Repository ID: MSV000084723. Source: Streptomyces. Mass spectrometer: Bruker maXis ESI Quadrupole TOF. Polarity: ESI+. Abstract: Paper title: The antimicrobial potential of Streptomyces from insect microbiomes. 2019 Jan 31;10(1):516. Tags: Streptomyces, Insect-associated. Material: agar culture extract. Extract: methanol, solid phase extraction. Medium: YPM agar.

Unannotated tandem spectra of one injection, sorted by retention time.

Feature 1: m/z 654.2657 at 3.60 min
M/Z | Abund (%)
---: | ---:
654.2656 | 100
652.2675 | 5
637.2551 | 9
636.2562 | 10
619.2401 | 6
591.2330 | 6
554.2463 | 8
537.2209 | 7
439.1641 | 5
293.0616 | 5
237.0338 | 6
165.1037 | 7

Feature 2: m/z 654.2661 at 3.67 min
M/Z | Abund (%)
---: | ---:
654.2663 | 100
652.2750 | 5
638.2407 | 5
636.2548 | 11
619.2326 | 6
618.2463 | 6
606.2568 | 6
554.1643 | 6
537.2260 | 12

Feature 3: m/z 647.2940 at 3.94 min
M/Z | Abund (%)
---: | ---:
647.5558 | 2
647.2935 | 100

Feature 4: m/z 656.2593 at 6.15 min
M/Z | Abund (%)
---: | ---:
656.2607 | 12
613.2701 | 7
612.2673 | 19
597.2464 | 16
596.2474 | 46
595.2436 | 100
594.2596 | 10
580.2399 | 11
578.2335 | 11
577.2341 | 38
565.2316 | 16
564.2222 | 17
563.2162 | 28
545.2067 | 9
516.1823 | 10
515.1790 | 17
509.2083 | 12
491.1983 | 9

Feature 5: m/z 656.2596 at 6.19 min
M/Z | Abund (%)
---: | ---:
656.2584 | 11
612.2687 | 17
597.2464 | 17
596.2468 | 49
595.2431 | 100
580.2422 | 9
578.2357 | 13
577.2313 | 30
566.2321 | 6
565.2308 | 16
564.2225 | 10
563.2173 | 37
562.2359 | 4
547.2188 | 6
515.1790 | 13
509.2104 | 9
187.1128 | 5
159.1189 | 5

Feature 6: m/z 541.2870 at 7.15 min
M/Z | Abund (%)
---: | ---:
541.2863 | 7
498.3003 | 5
497.2997 | 15
482.2766 | 7
481.2752 | 27
480.3271 | 5
480.2711 | 100
450.2593 | 5
189.1289 | 7

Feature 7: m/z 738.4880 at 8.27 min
M/Z | Abund (%)
---: | ---:
738.4884 | 100
720.4754 | 12
376.3319 | 7
254.2229 | 8
241.1908 | 5
223.1808 | 7
213.0766 | 5

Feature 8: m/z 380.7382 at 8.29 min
M/Z | Abund (%)
---: | ---:
380.7387 | 100
376.3322 | 8
371.7336 | 4
367.1358 | 7
323.1084 | 3
291.1213 | 5
265.1068 | 5
255.2265 | 4
254.2231 | 23
223.1820 | 7
213.0750 | 3
184.1709 | 6

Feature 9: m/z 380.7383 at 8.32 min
M/Z | Abund (%)
---: | ---:
380.7384 | 100
377.3319 | 5
376.3308 | 13
371.7322 | 3
367.1384 | 6
323.1115 | 4
291.1216 | 5
265.1036 | 4
255.2261 | 5
254.2231 | 27
223.1792 | 7
184.1700 | 5

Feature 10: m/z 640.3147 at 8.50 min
M/Z | Abund (%)
---: | ---:
598.3266 | 13
597.3293 | 33
596.3257 | 100
578.3159 | 15
424.2083 | 4
411.2277 | 5
393.2172 | 4
327.1335 | 4
299.1837 | 12
298.1799 | 41
266.1540 | 3
258.0960 | 5
257.0914 | 15
239.0823 | 6
216.1019 | 4
188.1028 | 5
187.1116 | 4
186.1074 | 47

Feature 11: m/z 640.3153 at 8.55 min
M/Z | Abund (%)
---: | ---:
640.3161 | 3
599.3254 | 8
598.3250 | 9
597.3284 | 27
596.3256 | 100
579.3176 | 4
578.3144 | 10
519.2405 | 5
424.2049 | 5
411.2290 | 3
327.1317 | 3
299.1835 | 8
298.1803 | 41
266.1557 | 4
257.0918 | 11
239.0826 | 4
216.1031 | 3
186.1076 | 61

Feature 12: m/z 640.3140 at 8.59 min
M/Z | Abund (%)
---: | ---:
598.3281 | 11
597.3304 | 24
596.3247 | 100
578.3168 | 11
527.2617 | 7
367.1361 | 7
327.1335 | 5
299.1839 | 7
298.1800 | 52
257.0942 | 11
186.1073 | 52

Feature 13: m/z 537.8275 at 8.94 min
M/Z | Abund (%)
---: | ---:
537.8276 | 100
529.3275 | 5
528.8215 | 15
524.3301 | 10
523.8292 | 14
519.8148 | 5
515.8184 | 4
488.2931 | 5
487.8066 | 5
245.1109 | 7
227.1762 | 4
185.1307 | 5
157.1361 | 4

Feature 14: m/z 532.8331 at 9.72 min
M/Z | Abund (%)
---: | ---:
440.3619 | 21
426.7964 | 26
417.7906 | 20
397.3416 | 22
396.3361 | 48
356.3063 | 19
345.3088 | 25
344.3057 | 100
276.2050 | 27
275.7037 | 68
267.1991 | 31
252.2458 | 23
225.1147 | 21
224.2127 | 79
210.1969 | 40
207.1028 | 62
155.0722 | 42
147.0816 | 20

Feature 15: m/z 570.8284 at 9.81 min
M/Z | Abund (%)
---: | ---:
567.8369 | 24
528.3788 | 21
471.3138 | 21
449.3030 | 32
448.8006 | 56
437.7779 | 20
427.2899 | 65
426.7879 | 100
415.7664 | 25
408.7560 | 21
405.2770 | 20
404.7741 | 60
382.7615 | 22
381.2447 | 30
380.7444 | 35
356.2245 | 24
355.7246 | 43
189.0872 | 52

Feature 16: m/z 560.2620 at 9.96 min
M/Z | Abund (%)
---: | ---:
560.2620 | 100
557.2523 | 1
556.2452 | 1
554.2454 | 1
552.3403 | 2
551.8386 | 2
551.3340 | 1
550.8300 | 2
543.3361 | 1
542.8320 | 1
541.8270 | 1
538.8488 | 1
534.3333 | 1
533.8273 | 2
524.8254 | 1
509.3426 | 1
508.8399 | 1
508.3344 | 1

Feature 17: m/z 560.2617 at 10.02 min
M/Z | Abund (%)
---: | ---:
560.2617 | 100
558.3379 | 2
552.3391 | 2
551.8386 | 8
551.3342 | 2
550.8295 | 5
543.8386 | 4
543.3348 | 3
542.8341 | 4
541.8237 | 3
538.8473 | 4
537.8402 | 2
534.8352 | 2
533.8292 | 2
525.8328 | 2
516.8391 | 2
508.3359 | 2
507.8307 | 2

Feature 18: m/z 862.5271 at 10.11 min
M/Z | Abund (%)
---: | ---:
862.5283 | 100
846.5192 | 7
845.5226 | 17
844.5169 | 27
826.5037 | 10
800.4932 | 4
783.4866 | 5
782.4804 | 10
751.4520 | 4
733.4489 | 5
704.4133 | 6
703.4144 | 6
702.4182 | 13
689.4543 | 5
671.4426 | 5
653.4098 | 4
555.3295 | 4
466.2038 | 4

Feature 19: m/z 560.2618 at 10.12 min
M/Z | Abund (%)
---: | ---:
560.2617 | 100
552.3333 | 6
551.8380 | 6
551.3302 | 9
550.8327 | 17
548.3090 | 5
543.8389 | 7
543.3359 | 5
542.8287 | 5
541.8248 | 8
540.8176 | 6
538.3425 | 6
537.8434 | 6
533.8278 | 6
532.8195 | 5
508.3334 | 5
507.8302 | 6
452.7819 | 6

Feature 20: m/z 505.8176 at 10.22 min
M/Z | Abund (%)
---: | ---:
374.3139 | 13
371.3239 | 20
370.3204 | 66
362.3164 | 21
345.3085 | 21
344.3056 | 100
275.7026 | 30
267.1998 | 15
240.2070 | 14
238.2286 | 18
224.2128 | 66
210.1967 | 36
207.1020 | 14
196.1820 | 14
181.0872 | 35
173.1590 | 21
163.1133 | 39
163.0775 | 41

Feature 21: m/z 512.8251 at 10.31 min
M/Z | Abund (%)
---: | ---:
510.8320 | 23
510.3307 | 63
509.8290 | 100
500.8250 | 4
238.2287 | 4
224.2132 | 4

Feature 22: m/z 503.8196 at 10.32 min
M/Z | Abund (%)
---: | ---:
501.8319 | 100
493.3286 | 7
492.8245 | 9
384.3367 | 11
370.3224 | 6
358.3216 | 10
344.3052 | 10
280.2754 | 5
254.2208 | 9
252.2419 | 6
240.2055 | 6
238.2269 | 16
224.2117 | 18
183.1156 | 5
182.1673 | 6
163.1122 | 9
157.1025 | 5
147.0841 | 7

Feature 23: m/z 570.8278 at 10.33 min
M/Z | Abund (%)
---: | ---:
567.8461 | 19
567.3458 | 50
566.8450 | 31
563.8304 | 23
560.8391 | 17
560.3396 | 24
559.8381 | 38
558.3414 | 18
550.8331 | 20
470.8142 | 19
449.3023 | 49
448.8007 | 100
427.2907 | 17
426.7883 | 24
381.2458 | 16
380.7448 | 25
355.7237 | 19
189.0880 | 27

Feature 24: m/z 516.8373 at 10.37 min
M/Z | Abund (%)
---: | ---:
516.8370 | 100
515.2971 | 1
514.2813 | 1
509.3322 | 1
508.8342 | 1
508.3341 | 3
507.8312 | 4
462.2661 | 1
359.3279 | 1
358.3252 | 1
238.2296 | 1
224.2150 | 1

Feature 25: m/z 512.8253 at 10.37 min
M/Z | Abund (%)
---: | ---:
510.8328 | 28
510.3311 | 80
509.8301 | 100
509.3399 | 38
508.8398 | 72
508.3324 | 9
507.8311 | 21
500.8307 | 5
500.3368 | 6
499.8353 | 5
480.3225 | 4
462.2660 | 5
384.3355 | 10
358.3203 | 8
254.2233 | 4
238.2280 | 7
224.2126 | 8
196.1812 | 5

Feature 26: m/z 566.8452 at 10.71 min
M/Z | Abund (%)
---: | ---:
566.8448 | 100
558.8436 | 12
558.3414 | 23
557.8397 | 34
549.8376 | 6
549.3377 | 14
548.8330 | 16
545.3524 | 13
544.8491 | 16
539.8297 | 5
536.3474 | 7
535.8460 | 11
526.8383 | 5
524.3459 | 5
523.8454 | 12
514.8414 | 7
505.8336 | 6
335.1237 | 9

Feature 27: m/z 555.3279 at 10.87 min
M/Z | Abund (%)
---: | ---:
555.3285 | 47
553.3126 | 17
523.3022 | 7
505.2909 | 3
500.8239 | 7
429.2500 | 4
428.2477 | 21
427.2444 | 100
397.2332 | 3
396.2218 | 4
395.2188 | 6
179.0698 | 4

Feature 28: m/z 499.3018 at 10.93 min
M/Z | Abund (%)
---: | ---:
499.3043 | 45
497.3326 | 5
464.2828 | 11
429.2483 | 7
428.2480 | 28
427.2446 | 100
395.2177 | 7
339.2681 | 5
211.1516 | 6
208.0666 | 5

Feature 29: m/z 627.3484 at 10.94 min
M/Z | Abund (%)
---: | ---:
627.3491 | 36
597.3730 | 11
547.3472 | 4
539.3352 | 5
527.2942 | 7
525.2835 | 9
521.3218 | 5
507.3050 | 8
489.2934 | 6
460.2785 | 7
459.2702 | 29
443.2450 | 3
428.2477 | 25
427.2442 | 100
401.2289 | 5
395.2180 | 7
367.2279 | 7
223.0947 | 5

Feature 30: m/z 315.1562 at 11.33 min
M/Z | Abund (%)
---: | ---:
315.1560 | 100
313.2299 | 33
311.2167 | 27
285.1466 | 16
203.0309 | 24

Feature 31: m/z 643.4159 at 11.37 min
M/Z | Abund (%)
---: | ---:
643.4127 | 53
641.3943 | 15
640.3798 | 14
623.3905 | 5
613.4084 | 8
612.3923 | 7
581.3787 | 16
579.3632 | 5
553.3505 | 14
459.2718 | 10
446.2583 | 6
445.2549 | 16
443.2384 | 7
429.2519 | 11
428.2480 | 34
427.2450 | 100
401.2305 | 8
236.1263 | 16

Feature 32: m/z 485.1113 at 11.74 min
M/Z | Abund (%)
---: | ---:
485.1111 | 100
423.1891 | 3
356.0737 | 4
299.0591 | 4
284.0522 | 3
283.0476 | 10
282.0510 | 9
281.0504 | 9
225.0625 | 5
225.0436 | 4
224.0640 | 9
223.0640 | 11
209.0308 | 5
208.0340 | 8
207.0326 | 16
149.0493 | 3

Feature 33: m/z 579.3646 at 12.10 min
M/Z | Abund (%)
---: | ---:
579.3649 | 17
428.2483 | 25
427.2448 | 100
395.2189 | 6

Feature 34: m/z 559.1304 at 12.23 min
M/Z | Abund (%)
---: | ---:
559.1305 | 100
358.0680 | 3
357.0668 | 10
356.0695 | 7
355.0690 | 7
283.0477 | 4
282.0515 | 5
281.0509 | 6
268.9970 | 4
267.9991 | 5
267.0003 | 8
225.0611 | 2
224.0661 | 3
223.0639 | 5
216.9407 | 2
209.0302 | 3
208.0340 | 3
207.0328 | 7

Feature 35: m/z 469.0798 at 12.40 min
M/Z | Abund (%)
---: | ---:
469.0806 | 100
360.0293 | 5
343.0157 | 25
342.0174 | 20
341.0165 | 11
225.0629 | 5
223.0658 | 7
208.0329 | 13
207.0331 | 20
200.9519 | 6
148.0684 | 6
147.0676 | 7

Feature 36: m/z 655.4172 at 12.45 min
M/Z | Abund (%)
---: | ---:
655.4174 | 35
651.1358 | 4
626.4110 | 6
625.4020 | 20
624.3928 | 50
623.3907 | 100
579.3986 | 11
486.2886 | 9
485.2872 | 28
442.3010 | 4
441.2953 | 7
427.2456 | 10
416.2144 | 4
415.2112 | 14
375.2495 | 9
237.1456 | 4
226.9530 | 4
200.9523 | 4

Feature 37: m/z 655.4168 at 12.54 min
M/Z | Abund (%)
---: | ---:
655.4181 | 17
627.4179 | 3
626.4092 | 7
625.4041 | 32
624.3957 | 35
623.3902 | 100
580.4041 | 4
579.4031 | 11
486.2927 | 5
485.2863 | 22
441.2966 | 9
423.2890 | 3
415.2098 | 13
375.2507 | 7
323.2561 | 4
310.2458 | 9
309.2406 | 18
174.9570 | 4

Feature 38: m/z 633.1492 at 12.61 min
M/Z | Abund (%)
---: | ---:
633.1490 | 100
358.0672 | 2
357.0674 | 9
356.0705 | 8
355.0689 | 12
343.0159 | 2
342.0170 | 3
341.0175 | 4
283.0489 | 3
282.0515 | 3
281.0512 | 7
268.9963 | 3
267.9990 | 4
266.9996 | 7
225.0619 | 2
224.0657 | 2
223.0646 | 5
207.0330 | 4

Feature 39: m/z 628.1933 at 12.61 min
M/Z | Abund (%)
---: | ---:
371.1007 | 5
357.0677 | 16
356.0703 | 25
355.0693 | 100
343.0157 | 5
342.0174 | 8
341.0176 | 30
299.0618 | 6
285.0101 | 8
282.0519 | 11
281.0511 | 42
268.9964 | 8
267.9998 | 12
266.9992 | 47
225.0428 | 5
224.0651 | 7
223.0641 | 37
207.0331 | 25

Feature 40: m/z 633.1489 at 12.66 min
M/Z | Abund (%)
---: | ---:
633.1484 | 100
359.0279 | 3
358.0677 | 4
357.0688 | 8
356.0705 | 11
355.0692 | 15
343.0129 | 3
342.0163 | 3
341.0172 | 5
283.0517 | 4
282.0515 | 3
281.0505 | 7
268.9964 | 5
268.0007 | 4
266.9992 | 8
224.0631 | 3
223.0648 | 6
207.0333 | 6

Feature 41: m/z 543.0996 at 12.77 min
M/Z | Abund (%)
---: | ---:
543.0992 | 100
300.0615 | 1
299.0623 | 3
284.0491 | 2
283.0490 | 9
282.0511 | 8
281.0510 | 13
226.0454 | 3
225.0620 | 6
225.0440 | 3
224.0652 | 7
223.0644 | 13
210.0341 | 3
209.0305 | 8
208.0343 | 12
207.0334 | 20
200.9545 | 5
191.0022 | 2

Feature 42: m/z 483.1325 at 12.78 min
M/Z | Abund (%)
---: | ---:
483.1319 | 100
357.0682 | 10
356.0693 | 19
284.0499 | 9
283.0489 | 31
282.0515 | 25
281.0515 | 28
268.9967 | 16
267.9994 | 19
266.9991 | 18
225.0431 | 7
224.0659 | 9
223.0641 | 15
222.0851 | 8
221.0860 | 14
209.0303 | 11
208.0341 | 12
207.0336 | 29

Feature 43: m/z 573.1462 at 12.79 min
M/Z | Abund (%)
---: | ---:
573.1459 | 100
357.0687 | 6
356.0709 | 5
355.0687 | 7
342.0157 | 4
301.2119 | 5
283.0488 | 7
282.0518 | 13
281.0510 | 9
268.9983 | 4
267.9988 | 4
266.9991 | 8
239.0775 | 7
238.0806 | 8
237.0796 | 11
223.0642 | 6
208.0318 | 3
207.0320 | 6

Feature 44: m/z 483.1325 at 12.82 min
M/Z | Abund (%)
---: | ---:
483.1323 | 100
357.0673 | 10
356.0691 | 16
355.0688 | 8
301.0597 | 7
284.0485 | 8
283.0490 | 30
282.0516 | 36
281.0507 | 26
268.9962 | 15
267.9986 | 22
266.9994 | 23
224.0634 | 8
223.0643 | 13
221.0857 | 13
209.0311 | 9
208.0342 | 16
207.0339 | 25

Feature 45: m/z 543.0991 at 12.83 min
M/Z | Abund (%)
---: | ---:
543.0993 | 100
416.0411 | 2
400.9826 | 1
342.0196 | 1
328.9609 | 1
299.0617 | 1
284.0505 | 1
283.0493 | 7
282.0523 | 7
281.0517 | 8
225.0619 | 3
224.0656 | 3
223.0636 | 7
209.0306 | 4
208.0335 | 5
207.0333 | 7
200.9538 | 3
147.0672 | 1

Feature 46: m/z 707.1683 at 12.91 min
M/Z | Abund (%)
---: | ---:
707.1681 | 100
430.0885 | 2
358.0677 | 2
357.0672 | 6
356.0701 | 9
355.0693 | 12
343.0152 | 4
342.0180 | 6
341.0177 | 8
283.0497 | 3
282.0520 | 3
281.0511 | 8
268.9970 | 2
267.9999 | 3
266.9993 | 7
224.0648 | 2
223.0641 | 5
207.0335 | 4

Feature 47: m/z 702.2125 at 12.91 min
M/Z | Abund (%)
---: | ---:
429.0869 | 13
371.0999 | 8
359.0278 | 7
357.0668 | 15
356.0705 | 26
355.0695 | 100
343.0154 | 9
342.0174 | 14
341.0173 | 53
299.0612 | 6
282.0515 | 9
281.0512 | 43
268.9958 | 5
268.0004 | 7
266.9990 | 41
223.0644 | 30
207.0328 | 15
147.0678 | 7

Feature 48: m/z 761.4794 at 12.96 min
M/Z | Abund (%)
---: | ---:
761.4797 | 100
731.4575 | 4
730.4587 | 12
729.4520 | 34
402.9806 | 2
357.0705 | 2
356.0720 | 2
355.0679 | 4
352.9143 | 3
341.0161 | 3
282.0512 | 2
281.0493 | 6
226.9515 | 2
216.9439 | 4
207.0327 | 2
200.9545 | 3
185.1159 | 3
147.0688 | 2

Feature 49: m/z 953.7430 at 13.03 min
M/Z | Abund (%)
---: | ---:
953.7432 | 100
530.4305 | 3
311.3099 | 2
298.3034 | 2
297.2977 | 2
226.9527 | 2

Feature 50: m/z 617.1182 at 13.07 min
M/Z | Abund (%)
---: | ---:
617.1178 | 100
581.3806 | 3
357.0682 | 4
356.0697 | 5
355.0694 | 8
300.0620 | 2
299.0612 | 3
284.0488 | 3
283.0490 | 8
282.0519 | 12
281.0510 | 25
267.0005 | 3
225.0619 | 2
224.0647 | 2
223.0644 | 8
209.0301 | 2
208.0340 | 4
207.0334 | 8

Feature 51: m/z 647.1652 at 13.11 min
M/Z | Abund (%)
---: | ---:
647.1641 | 100
357.0672 | 9
356.0700 | 11
355.0691 | 14
343.0150 | 4
342.0175 | 4
341.0182 | 4
283.0487 | 4
282.0518 | 3
281.0514 | 5
268.9971 | 4
267.9998 | 6
266.9987 | 10
239.0773 | 4
238.0809 | 5
237.0796 | 12
223.0647 | 4
207.0334 | 3

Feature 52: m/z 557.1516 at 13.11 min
M/Z | Abund (%)
---: | ---:
557.1512 | 100
357.0663 | 10
356.0700 | 8
355.0694 | 7
343.0146 | 4
341.0189 | 4
283.0490 | 7
282.0511 | 9
281.0509 | 13
268.9964 | 7
267.9996 | 7
266.9996 | 10
223.0655 | 8
221.0851 | 4
216.9421 | 9
209.0310 | 4
208.0325 | 4
207.0338 | 9

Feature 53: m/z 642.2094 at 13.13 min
M/Z | Abund (%)
---: | ---:
639.4211 | 10
357.0667 | 22
356.0695 | 36
355.0690 | 100
343.0139 | 7
342.0161 | 13
341.0177 | 29
299.0621 | 8
283.0485 | 9
282.0516 | 16
281.0508 | 54
268.0006 | 13
266.9991 | 60
238.0801 | 16
237.0794 | 65
223.0638 | 19
221.0848 | 7
207.0334 | 14

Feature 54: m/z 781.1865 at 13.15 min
M/Z | Abund (%)
---: | ---:
781.1870 | 100
429.0884 | 2
371.1017 | 2
358.0675 | 1
357.0670 | 6
356.0702 | 8
355.0697 | 16
343.0149 | 3
342.0179 | 4
341.0175 | 7
283.0487 | 2
282.0517 | 3
281.0512 | 8
268.9977 | 2
267.9994 | 2
266.9995 | 5
223.0644 | 4
207.0336 | 2

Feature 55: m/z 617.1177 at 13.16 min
M/Z | Abund (%)
---: | ---:
617.1179 | 100
358.0684 | 1
357.0675 | 4
356.0700 | 5
355.0694 | 7
301.0600 | 1
299.0621 | 2
284.0492 | 2
283.0487 | 5
282.0518 | 6
281.0505 | 12
266.9992 | 3
225.0635 | 1
224.0654 | 2
223.0640 | 5
209.0313 | 2
208.0338 | 2
207.0339 | 5

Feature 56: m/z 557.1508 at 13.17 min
M/Z | Abund (%)
---: | ---:
557.1507 | 100
555.4230 | 9
357.0672 | 9
356.0692 | 8
355.0708 | 8
283.0473 | 7
282.0521 | 14
281.0504 | 11
268.9948 | 6
268.0001 | 6
266.9982 | 7
242.9416 | 5
237.0786 | 9
224.0647 | 10
216.9417 | 23
207.0345 | 8
174.9538 | 12
148.9563 | 10

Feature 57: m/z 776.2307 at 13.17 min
M/Z | Abund (%)
---: | ---:
429.0875 | 19
415.0362 | 6
371.1005 | 11
357.0681 | 17
356.0699 | 29
355.0695 | 100
343.0156 | 7
342.0179 | 14
341.0179 | 49
283.0491 | 7
282.0521 | 9
281.0513 | 52
268.9963 | 5
268.0000 | 6
266.9994 | 29
223.0643 | 21
207.0338 | 11
147.0681 | 7

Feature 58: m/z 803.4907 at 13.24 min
M/Z | Abund (%)
---: | ---:
803.4908 | 100
801.6924 | 2
801.1174 | 1
671.4475 | 1
504.3448 | 1
462.8892 | 1
414.2683 | 1
394.9009 | 1
326.9156 | 1
216.9409 | 1
200.9530 | 1

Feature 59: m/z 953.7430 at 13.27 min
M/Z | Abund (%)
---: | ---:
953.7452 | 100
951.8718 | 1
530.4298 | 2
315.3074 | 2
312.3185 | 1
311.3119 | 3
297.2970 | 3
226.9519 | 5
200.9531 | 2
158.9669 | 2

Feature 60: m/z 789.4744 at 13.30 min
M/Z | Abund (%)
---: | ---:
789.4752 | 100
455.2016 | 5
441.2971 | 5
429.0926 | 7
378.9146 | 8
356.0697 | 6
355.0683 | 17
352.9166 | 5
341.0175 | 11
329.2420 | 7
310.9309 | 6
281.0506 | 13
266.9989 | 9
237.0785 | 9
226.9516 | 5
216.9416 | 5
200.9523 | 13
174.9545 | 5

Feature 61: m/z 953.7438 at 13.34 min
M/Z | Abund (%)
---: | ---:
953.7452 | 100
530.4329 | 2
529.4279 | 2
431.2836 | 2
311.3129 | 3
298.2983 | 2
297.2970 | 4
237.0813 | 2
226.9530 | 3
200.9531 | 2

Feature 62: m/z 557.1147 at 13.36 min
M/Z | Abund (%)
---: | ---:
557.1146 | 100
554.8713 | 26
554.3688 | 22
357.1443 | 8
341.0209 | 7
328.9680 | 6
283.0489 | 12
282.0513 | 19
281.0508 | 26
240.0800 | 8
239.0769 | 30
238.0809 | 35
237.0793 | 74
216.9426 | 22
207.0696 | 10
174.9546 | 7
148.9559 | 10
147.0684 | 8

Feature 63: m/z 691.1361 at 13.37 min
M/Z | Abund (%)
---: | ---:
691.1371 | 100
358.0675 | 2
357.0681 | 8
356.0705 | 12
355.0694 | 17
341.0178 | 2
285.0097 | 1
283.0490 | 3
282.0522 | 4
281.0516 | 10
268.9972 | 3
267.9997 | 4
266.9997 | 8
224.0650 | 2
223.0644 | 5
216.9418 | 1
208.0335 | 2
207.0337 | 4

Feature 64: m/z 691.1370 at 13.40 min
M/Z | Abund (%)
---: | ---:
691.1370 | 100
358.0681 | 1
357.0667 | 6
356.0703 | 7
355.0697 | 11
341.0172 | 1
283.0491 | 3
282.0514 | 4
281.0512 | 10
268.9969 | 2
267.9999 | 2
266.9991 | 7
225.0617 | 1
224.0647 | 2
223.0641 | 4
216.9408 | 1
208.0338 | 2
207.0332 | 4

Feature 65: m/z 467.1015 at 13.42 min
M/Z | Abund (%)
---: | ---:
467.1013 | 100
360.0314 | 1
359.0250 | 1
345.0134 | 2
344.0166 | 4
343.0150 | 11
342.0175 | 12
341.0176 | 6
326.9825 | 2
325.9865 | 3
324.9862 | 1
209.0307 | 2
208.0334 | 2
207.0332 | 3
190.9429 | 2
149.0635 | 1
148.0688 | 2
147.0687 | 5

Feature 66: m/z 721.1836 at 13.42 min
M/Z | Abund (%)
---: | ---:
721.1833 | 100
430.0881 | 3
429.0876 | 4
357.0678 | 7
356.0702 | 9
355.0690 | 13
343.0152 | 7
342.0178 | 8
341.0171 | 12
282.0523 | 3
281.0512 | 8
268.0000 | 3
266.9980 | 7
239.0774 | 5
238.0799 | 5
237.0798 | 15
223.0638 | 3
207.0333 | 4

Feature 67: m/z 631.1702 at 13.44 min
M/Z | Abund (%)
---: | ---:
631.1708 | 100
357.0680 | 7
356.0701 | 9
355.0695 | 12
344.0167 | 2
343.0150 | 3
342.0183 | 3
341.0181 | 6
283.0494 | 6
282.0520 | 6
281.0506 | 12
268.9973 | 4
268.0007 | 4
267.0003 | 8
223.0647 | 5
209.0315 | 2
208.0333 | 2
207.0338 | 4

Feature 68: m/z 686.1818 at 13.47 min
M/Z | Abund (%)
---: | ---:
429.0873 | 13
357.0686 | 17
356.0699 | 31
355.0698 | 100
342.0185 | 6
341.0181 | 18
299.0624 | 8
297.0828 | 7
283.0492 | 11
282.0523 | 18
281.0515 | 88
268.0005 | 6
267.0001 | 37
225.0436 | 10
224.0654 | 11
223.0645 | 48
208.0337 | 8
207.0332 | 29

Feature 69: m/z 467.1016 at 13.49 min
M/Z | Abund (%)
---: | ---:
467.1014 | 100
343.0161 | 16
342.0178 | 14
341.0185 | 11
325.9863 | 10
216.9425 | 9
190.9436 | 9
148.0668 | 5
147.0678 | 10

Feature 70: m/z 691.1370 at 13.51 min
M/Z | Abund (%)
---: | ---:
691.1367 | 100
689.5167 | 9
358.0668 | 3
357.0685 | 7
356.0716 | 6
355.0696 | 12
352.9159 | 5
337.2345 | 3
283.0487 | 6
282.0516 | 5
281.0514 | 14
268.0004 | 4
266.9989 | 7
224.0663 | 5
223.0641 | 10
216.9418 | 8
208.0338 | 3
207.0331 | 8

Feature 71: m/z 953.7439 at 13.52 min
M/Z | Abund (%)
---: | ---:
953.7448 | 100
949.8174 | 2
529.4243 | 1
329.3215 | 2
315.3076 | 1
311.3143 | 1
226.9509 | 1
200.9532 | 1
193.0531 | 1
179.0033 | 1
158.9668 | 1

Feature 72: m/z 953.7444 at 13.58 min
M/Z | Abund (%)
---: | ---:
953.7443 | 100
697.6144 | 1
546.8702 | 1
531.4296 | 1
530.4318 | 2
529.4270 | 1
445.3341 | 1
311.3151 | 2
298.2996 | 1
297.2986 | 2
237.0787 | 5
226.9515 | 3

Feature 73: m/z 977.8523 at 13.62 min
M/Z | Abund (%)
---: | ---:
977.8545 | 100
939.8558 | 3
938.8668 | 3
937.8633 | 4
355.0697 | 2
226.9538 | 5
200.9538 | 2
179.0023 | 2
164.9857 | 2
158.9652 | 2

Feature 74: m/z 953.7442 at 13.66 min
M/Z | Abund (%)
---: | ---:
953.7428 | 100
951.8734 | 1
949.8212 | 1
529.4283 | 2
445.3324 | 2
341.0202 | 2
311.3124 | 1
311.0983 | 2
297.2966 | 3
277.1453 | 2
239.0785 | 2
238.0815 | 1
237.0795 | 11
226.9523 | 2
200.9541 | 2
193.0524 | 2
179.0020 | 2
